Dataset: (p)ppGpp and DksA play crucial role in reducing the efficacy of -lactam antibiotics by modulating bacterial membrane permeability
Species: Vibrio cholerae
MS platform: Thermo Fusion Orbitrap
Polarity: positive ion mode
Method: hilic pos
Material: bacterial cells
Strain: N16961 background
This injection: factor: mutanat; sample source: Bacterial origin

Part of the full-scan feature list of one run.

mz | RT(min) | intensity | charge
219.1339 | 6.81 | 7.3e3 | -
327.0082 | 6.81 | 6.2e3 | -
296.3061 | 6.84 | 3.6e4 | -
163.1329 | 6.84 | 3.6e4 | -
270.8105 | 6.84 | 2.1e4 | -
289.2738 | 6.84 | 1.9e4 | -
215.1755 | 6.84 | 1.8e4 | -
304.2483 | 6.84 | 1.3e4 | -
233.1496 | 6.84 | 1.3e4 | -
283.1054 | 6.84 | 1.1e4 | -
322.7612 | 6.84 | 9.1e3 | -
348.2131 | 6.84 | 7.5e3 | -
251.2047 | 6.84 | 7.3e3 | -
292.2201 | 6.84 | 7.3e3 | -
334.3034 | 6.84 | 7.2e3 | -
293.1748 | 6.84 | 6.8e3 | -
153.1274 | 6.84 | 5.8e3 | -
520.6293 | 6.84 | 5.5e3 | -
221.1384 | 6.84 | 5.4e3 | -
366.7250 | 6.84 | 4.9e3 | -
252.1708 | 6.84 | 4.7e3 | -
419.3157 | 6.87 | 4.6e4 | -
148.6567 | 6.87 | 2.3e4 | -
644.1842 | 6.87 | 2.1e4 | -
275.0463 | 6.87 | 1.7e4 | -
259.2268 | 6.87 | 1.3e4 | -
96.9219 | 6.87 | 1.2e4 | -
101.0598 | 6.87 | 1.1e4 | -
253.0853 | 6.87 | 1.1e4 | -
146.1652 | 6.87 | 9.0e3 | -
313.0022 | 6.87 | 8.9e3 | -
306.3004 | 6.87 | 7.4e3 | -
404.6990 | 6.87 | 6.6e3 | -
246.7842 | 6.87 | 6.4e3 | -
394.0872 | 6.87 | 6.2e3 | -
284.2949 | 6.87 | 5.8e3 | -
170.8544 | 6.87 | 5.7e3 | -
204.2264 | 6.87 | 5.6e3 | -
348.7380 | 6.87 | 5.6e3 | -
228.8180 | 6.87 | 5.6e3 | -
98.9190 | 6.87 | 4.9e3 | -
348.7591 | 6.87 | 4.7e3 | -
377.2629 | 6.87 | 4.5e3 | -
215.2231 | 6.90 | 2.7e4 | 1
172.1445 | 6.90 | 2.4e4 | -
254.8365 | 6.90 | 1.2e4 | -
104.9924 | 6.90 | 1.0e4 | -
264.2534 | 6.90 | 9.6e3 | -
189.0693 | 6.90 | 8.5e3 | -
301.1395 | 6.90 | 7.9e3 | -
79.0214 | 6.90 | 7.7e3 | -
142.0863 | 6.90 | 7.0e3 | -
368.7225 | 6.90 | 6.6e3 | -
336.6907 | 6.90 | 6.3e3 | -
227.1755 | 6.90 | 6.2e3 | -
187.1264 | 6.90 | 4.7e3 | -
99.0806 | 6.90 | 4.5e3 | -
117.0911 | 6.93 | 6.2e4 | -
103.0755 | 6.93 | 5.6e4 | -
667.2293 | 6.93 | 5.2e4 | -
689.2114 | 6.93 | 3.0e4 | -
149.0234 | 6.93 | 1.9e4 | -
235.1540 | 6.93 | 1.7e4 | -
344.7431 | 6.93 | 1.4e4 | -
247.2268 | 6.93 | 1.4e4 | -
85.0762 | 6.93 | 1.3e4 | -
128.0707 | 6.93 | 1.2e4 | -
141.1639 | 6.93 | 1.1e4 | -
191.1027 | 6.93 | 1.1e4 | -
71.0857 | 6.93 | 9.9e3 | -
384.6965 | 6.93 | 9.4e3 | -
283.2245 | 6.93 | 8.2e3 | -
328.7691 | 6.93 | 8.1e3 | -
186.8283 | 6.93 | 8.0e3 | -
420.6731 | 6.93 | 7.9e3 | -
276.2534 | 6.93 | 6.8e3 | -
217.1071 | 6.93 | 6.4e3 | -
330.7665 | 6.93 | 6.3e3 | -
294.7898 | 6.93 | 6.3e3 | -
537.1658 | 6.93 | 6.3e3 | -
218.8599 | 6.93 | 6.0e3 | -
132.1496 | 6.93 | 5.8e3 | -
276.1959 | 6.93 | 5.4e3 | -
434.3128 | 6.93 | 4.7e3 | 3
157.0801 | 6.93 | 4.6e3 | -
85.1013 | 6.96 | 1.8e4 | -
144.9275 | 6.96 | 1.6e4 | -
199.1693 | 6.96 | 1.3e4 | -
360.7170 | 6.96 | 1.2e4 | -
107.0704 | 6.96 | 1.1e4 | -
287.2217 | 6.96 | 1.0e4 | -
310.7639 | 6.96 | 1.0e4 | -
362.7143 | 6.96 | 1.0e4 | -
115.0754 | 6.96 | 8.4e3 | -
302.7505 | 6.96 | 8.1e3 | -
382.6990 | 6.96 | 7.4e3 | -
320.7168 | 6.96 | 7.3e3 | -
151.0965 | 6.96 | 7.1e3 | -
260.7609 | 6.96 | 7.1e3 | -
226.8208 | 6.96 | 6.5e3 | -
394.3469 | 6.96 | 6.0e3 | -
188.8254 | 6.96 | 5.6e3 | -
244.7870 | 6.96 | 5.5e3 | -
142.0350 | 6.96 | 5.3e3 | -
152.8883 | 6.96 | 5.1e3 | -
466.6813 | 6.96 | 4.8e3 | -
134.0635 | 6.96 | 4.6e3 | -
420.3191 | 6.99 | 1.6e4 | -
234.8339 | 6.99 | 1.5e4 | -
308.7665 | 6.99 | 1.4e4 | -
445.1202 | 6.99 | 1.3e4 | -
288.7820 | 6.99 | 1.1e4 | -
103.1231 | 6.99 | 8.9e3 | -
282.8397 | 6.99 | 8.7e3 | -
354.2851 | 6.99 | 8.4e3 | -
570.6796 | 6.99 | 8.1e3 | -
280.1625 | 6.99 | 7.7e3 | -
205.0860 | 6.99 | 7.1e3 | -
262.7581 | 6.99 | 6.8e3 | -
292.7979 | 6.99 | 6.5e3 | -
364.7330 | 6.99 | 6.2e3 | -
366.7307 | 6.99 | 6.1e3 | -
427.3785 | 6.99 | 5.8e3 | -
111.1169 | 6.99 | 4.8e3 | -
324.7404 | 7.02 | 2.3e4 | -
290.8004 | 7.02 | 1.9e4 | -
242.7948 | 7.02 | 1.7e4 | -
326.7379 | 7.02 | 1.7e4 | -
424.6968 | 7.02 | 1.4e4 | -
372.7461 | 7.02 | 1.3e4 | -
426.6943 | 7.02 | 1.3e4 | -
244.7921 | 7.02 | 1.3e4 | -
400.6704 | 7.02 | 1.2e4 | -
109.0761 | 7.02 | 7.1e3 | -
476.7442 | 7.05 | 6.0e4 | -
250.8078 | 7.05 | 5.8e4 | -
306.7743 | 7.05 | 4.8e4 | -
414.7439 | 7.05 | 4.5e4 | -
638.7009 | 7.05 | 4.5e4 | -
388.7200 | 7.05 | 4.0e4 | -
350.7641 | 7.05 | 3.7e4 | -
676.6571 | 7.05 | 3.6e4 | -
550.6765 | 7.05 | 3.2e4 | -
370.7538 | 7.05 | 3.1e4 | -
576.7006 | 7.05 | 2.9e4 | -
450.7204 | 7.05 | 2.9e4 | -
308.7720 | 7.05 | 2.9e4 | -
390.7178 | 7.05 | 2.8e4 | -
612.6770 | 7.05 | 2.8e4 | -
378.7860 | 7.05 | 2.5e4 | -
478.7422 | 7.05 | 2.3e4 | -
352.7618 | 7.05 | 2.1e4 | -
514.7001 | 7.05 | 2.0e4 | -
452.7181 | 7.05 | 2.0e4 | -
168.8622 | 7.05 | 2.0e4 | -
512.7212 | 7.05 | 1.7e4 | -
416.7419 | 7.05 | 1.7e4 | -
252.8056 | 7.05 | 1.7e4 | -
169.0374 | 7.05 | 1.6e4 | -
329.1726 | 7.05 | 1.2e4 | -
588.6512 | 7.05 | 1.2e4 | -
357.2403 | 7.05 | 1.1e4 | -
343.2246 | 7.05 | 9.7e3 | -
196.9524 | 7.05 | 9.6e3 | -
276.8316 | 7.08 | 6.8e4 | -
316.7857 | 7.08 | 5.7e4 | -
271.1306 | 7.08 | 4.7e4 | -
234.8399 | 7.08 | 4.0e4 | -
138.9195 | 7.08 | 3.2e4 | -
636.7217 | 7.08 | 3.0e4 | -
294.9294 | 7.08 | 2.1e4 | -
278.8298 | 7.08 | 2.1e4 | -
289.1412 | 7.08 | 2.0e4 | -
448.7413 | 7.08 | 2.0e4 | -
136.9595 | 7.08 | 1.8e4 | -
338.8319 | 7.08 | 1.7e4 | -
297.1688 | 7.08 | 1.5e4 | -
648.6539 | 7.08 | 1.3e4 | -
317.1151 | 7.08 | 1.2e4 | -
348.7849 | 7.11 | 6.8e4 | -
412.7646 | 7.11 | 6.7e4 | -
474.7650 | 7.11 | 6.3e4 | -
180.8716 | 7.11 | 5.9e4 | -
140.9365 | 7.11 | 5.2e4 | -
231.0993 | 7.11 | 5.0e4 | -
276.8505 | 7.11 | 4.6e4 | -
266.8392 | 7.11 | 4.6e4 | -
124.9227 | 7.11 | 4.4e4 | -
614.8081 | 7.11 | 4.4e4 | -
350.7826 | 7.11 | 4.3e4 | -
382.2215 | 7.11 | 4.3e4 | -
414.7624 | 7.11 | 3.2e4 | -
360.8123 | 7.11 | 3.0e4 | -
114.8939 | 7.11 | 2.8e4 | -
268.8367 | 7.11 | 2.7e4 | -
616.7874 | 7.11 | 2.6e4 | -
458.7892 | 7.11 | 2.5e4 | -
483.0759 | 7.11 | 2.3e4 | -
610.6966 | 7.11 | 2.3e4 | -
414.2154 | 7.11 | 2.0e4 | -
